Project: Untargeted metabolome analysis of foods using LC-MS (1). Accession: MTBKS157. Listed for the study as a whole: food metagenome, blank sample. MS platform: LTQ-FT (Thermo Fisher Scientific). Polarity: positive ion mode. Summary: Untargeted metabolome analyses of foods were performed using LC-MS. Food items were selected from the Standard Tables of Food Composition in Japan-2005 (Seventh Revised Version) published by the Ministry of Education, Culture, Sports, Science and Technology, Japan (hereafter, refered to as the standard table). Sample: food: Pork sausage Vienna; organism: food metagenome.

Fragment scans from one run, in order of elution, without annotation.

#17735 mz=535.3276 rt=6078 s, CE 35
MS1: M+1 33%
mz | Relative
422.370 | 100
450.403 | 2
516.378 | 2
517.379 | 5

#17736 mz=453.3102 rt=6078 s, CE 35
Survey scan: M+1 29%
mz | Relative
239.170 | 8
298.310 | 14
299.347 | 18
339.146 | 5
393.306 | 4
407.064 | 5
421.323 | 30
422.244 | 11
434.348 | 100
435.336 | 52

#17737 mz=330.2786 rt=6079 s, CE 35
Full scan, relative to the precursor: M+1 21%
mz | Relative
121.059 | 32
135.129 | 42
161.077 | 26
172.982 | 26
174.912 | 39
189.073 | 40
215.233 | 43
229.134 | 100
231.258 | 66
257.241 | 44

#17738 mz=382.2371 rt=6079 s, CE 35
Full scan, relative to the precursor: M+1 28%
mz | Relative
135.009 | 37
149.008 | 11
173.083 | 17
183.112 | 10
187.113 | 18
200.995 | 10
217.223 | 12
283.211 | 100
311.082 | 35
313.178 | 29

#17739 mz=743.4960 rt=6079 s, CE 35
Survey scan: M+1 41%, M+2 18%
mz | Relative
366.222 | 23
473.361 | 12
493.761 | 11
579.943 | 12
602.617 | 38
707.620 | 27
711.559 | 13
724.346 | 21
725.558 | 100
726.629 | 18

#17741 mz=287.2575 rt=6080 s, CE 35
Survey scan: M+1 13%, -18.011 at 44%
mz | Relative
136.035 | 3
201.017 | 34
202.071 | 100
269.248 | 59

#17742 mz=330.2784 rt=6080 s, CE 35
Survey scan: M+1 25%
mz | Relative
109.051 | 14
134.965 | 19
146.980 | 13
161.082 | 16
189.090 | 37
206.224 | 17
220.130 | 13
222.224 | 42
229.223 | 100
257.280 | 37

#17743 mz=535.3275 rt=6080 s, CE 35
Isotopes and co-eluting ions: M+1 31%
mz | Relative
422.236 | 100
516.352 | 3
517.460 | 5

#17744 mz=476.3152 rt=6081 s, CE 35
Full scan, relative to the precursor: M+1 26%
mz | Relative
244.106 | 9
272.121 | 100
274.230 | 13
391.291 | 3
420.419 | 2
444.457 | 2

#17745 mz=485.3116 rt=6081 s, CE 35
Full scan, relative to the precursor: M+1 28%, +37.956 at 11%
mz | Relative
359.059 | 3
372.282 | 100
394.382 | 3
415.426 | 2
435.408 | 5
439.154 | 5
467.480 | 5

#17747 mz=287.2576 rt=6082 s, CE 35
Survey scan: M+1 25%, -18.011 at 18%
mz | Relative
135.042 | 3
201.061 | 41
201.969 | 60
202.918 | 2
269.195 | 100

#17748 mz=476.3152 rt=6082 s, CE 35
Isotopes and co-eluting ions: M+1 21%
mz | Relative
205.186 | 4
244.171 | 10
272.181 | 100
274.205 | 17
307.319 | 2
391.322 | 3
420.331 | 2

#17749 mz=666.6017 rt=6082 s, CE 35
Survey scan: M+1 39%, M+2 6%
mz | Relative
347.346 | 22
382.395 | 98
415.204 | 30
449.312 | 25
499.745 | 32
501.351 | 44
582.256 | 57
631.491 | 26
649.644 | 100
651.618 | 22

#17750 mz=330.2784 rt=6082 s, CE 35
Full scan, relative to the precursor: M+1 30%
mz | Relative
130.980 | 13
133.083 | 13
135.019 | 16
189.058 | 17
220.238 | 20
229.151 | 100
231.182 | 41
234.176 | 14
239.199 | 23
257.136 | 42

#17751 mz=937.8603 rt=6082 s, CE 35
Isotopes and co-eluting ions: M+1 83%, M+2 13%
mz | Relative
417.103 | 100
418.188 | 63
431.144 | 52
432.225 | 17
434.125 | 9
435.515 | 8
447.302 | 11
685.553 | 13
892.590 | 8
920.687 | 13

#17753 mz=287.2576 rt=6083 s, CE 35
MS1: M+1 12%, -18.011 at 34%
mz | Relative
201.016 | 16
202.084 | 46
269.123 | 100

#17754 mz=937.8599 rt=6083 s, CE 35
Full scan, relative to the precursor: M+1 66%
mz | Relative
417.137 | 100
418.385 | 36
431.195 | 68
432.330 | 16
433.289 | 18
449.079 | 18
544.231 | 15
685.491 | 17
686.471 | 30
864.413 | 17

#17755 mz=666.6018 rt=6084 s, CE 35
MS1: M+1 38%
mz | Relative
286.143 | 20
319.353 | 19
382.378 | 54
467.292 | 17
493.491 | 20
511.308 | 21
554.426 | 26
582.480 | 42
621.443 | 20
649.636 | 100

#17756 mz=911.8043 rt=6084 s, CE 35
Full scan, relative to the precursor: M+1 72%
mz | Relative
371.285 | 5
373.205 | 5
625.563 | 12
627.051 | 3
642.965 | 9
653.831 | 6
679.728 | 100
691.738 | 60
720.075 | 6
827.798 | 4

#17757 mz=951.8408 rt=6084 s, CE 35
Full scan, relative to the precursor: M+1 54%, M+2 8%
mz | Relative
431.063 | 18
433.227 | 5
447.116 | 4
625.591 | 5
626.465 | 6
627.675 | 6
683.450 | 5
697.524 | 6
933.312 | 4
935.795 | 100

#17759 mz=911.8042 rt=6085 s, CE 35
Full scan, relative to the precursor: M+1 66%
mz | Relative
371.394 | 3
373.153 | 5
439.427 | 3
625.227 | 6
625.908 | 3
679.726 | 100
680.724 | 7
691.735 | 58
692.787 | 3
731.889 | 3

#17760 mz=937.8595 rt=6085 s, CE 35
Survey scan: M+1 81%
mz | Relative
417.233 | 100
431.134 | 41
464.466 | 6
683.733 | 9
684.809 | 7
685.465 | 26
783.719 | 6
816.221 | 6
851.924 | 8
919.553 | 16

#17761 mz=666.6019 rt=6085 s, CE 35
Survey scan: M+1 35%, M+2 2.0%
mz | Relative
336.284 | 13
467.149 | 7
498.426 | 20
582.367 | 38
592.625 | 8
607.432 | 7
630.389 | 7
648.000 | 17
648.605 | 100
649.448 | 10

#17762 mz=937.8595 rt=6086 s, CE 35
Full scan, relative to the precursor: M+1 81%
mz | Relative
355.254 | 10
417.026 | 100
418.101 | 18
431.233 | 27
432.148 | 29
433.087 | 17
458.245 | 29
460.436 | 14
685.640 | 13
686.689 | 24

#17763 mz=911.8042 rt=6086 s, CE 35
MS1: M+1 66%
mz | Relative
371.254 | 4
372.703 | 4
373.379 | 9
439.320 | 6
625.581 | 18
626.684 | 6
679.734 | 100
680.867 | 53
691.751 | 74
692.727 | 39

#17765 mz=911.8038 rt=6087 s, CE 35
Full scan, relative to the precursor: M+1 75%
mz | Relative
371.311 | 3
373.236 | 7
439.481 | 5
625.575 | 13
643.141 | 2
653.704 | 6
679.736 | 100
680.717 | 4
691.679 | 85

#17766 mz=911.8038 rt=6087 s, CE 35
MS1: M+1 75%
mz | Relative
371.175 | 6
373.283 | 13
439.368 | 4
625.559 | 25
626.717 | 12
654.708 | 5
679.743 | 100
680.766 | 55
691.643 | 85
692.689 | 60

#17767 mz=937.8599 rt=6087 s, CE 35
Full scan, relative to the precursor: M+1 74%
mz | Relative
417.201 | 100
431.107 | 58
432.795 | 25
435.363 | 20
669.144 | 14
683.568 | 18
685.303 | 31
852.605 | 13
919.279 | 26
919.946 | 22

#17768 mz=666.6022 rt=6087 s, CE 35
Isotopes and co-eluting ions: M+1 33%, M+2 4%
mz | Relative
308.218 | 6
336.406 | 10
483.511 | 4
511.620 | 8
582.281 | 12
596.390 | 8
620.362 | 4
634.795 | 6
648.603 | 100
649.463 | 6

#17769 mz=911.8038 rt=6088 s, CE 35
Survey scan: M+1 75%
mz | Relative
373.225 | 10
626.453 | 9
627.577 | 6
654.880 | 6
679.716 | 33
680.738 | 100
681.821 | 36
691.892 | 23
692.780 | 65
693.825 | 22
